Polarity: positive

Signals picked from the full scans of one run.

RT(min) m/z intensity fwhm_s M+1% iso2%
15.88 644.455 5.0e1 6 - -
15.88 485.481 4.6e1 8 - -
15.88 696.625 4.3e1 5 - -
15.89 438.378 1.3e2 17 - -
15.89 543.433 9.9e1 6 - -
15.89 477.401 9.5e1 9 - -
15.89 613.499 9.1e1 6 - -
15.89 422.356 7.8e1 21 - -
15.89 664.647 7.8e1 13 - -
15.89 633.582 7.7e1 9 - -
15.89 462.384 6.9e1 3 - -
15.89 651.635 6.3e1 6 - -
15.90 441.352 1.1e2 4 - -
15.90 505.434 9.4e1 9 - -
15.90 654.572 7.9e1 3 - -
15.90 399.299 7.2e1 7 - -
15.90 533.362 7.0e1 9 - -
15.90 500.497 5.2e1 4 - -
15.90 702.662 5.1e1 5 - -
15.91 572.501 1.3e2 2 - -
15.91 658.494 1.3e2 6 - -
15.91 493.438 1.0e2 6 - -
15.91 459.336 9.1e1 11 - -
15.91 449.368 9.0e1 27 - -
15.91 425.361 6.8e1 6 - -
15.91 661.622 6.1e1 11 - -
15.91 611.494 5.8e1 7 - -
15.91 666.668 5.5e1 4 - -
15.91 444.337 5.4e1 9 - -
15.91 368.304 4.5e1 8 - -
15.91 351.261 4.5e1 19 - -
15.91 380.199 4.2e1 5 - -
15.91 747.523 4.2e1 5 - -
15.91 581.553 1.2e2 3 - -
15.91 684.604 8.7e1 7 - -
15.91 599.496 8.4e1 4 - -
15.91 583.486 5.7e1 6 - -
15.91 716.518 5.2e1 3 - -
15.91 407.326 4.5e1 5 - -
15.91 714.662 4.4e1 5 - -
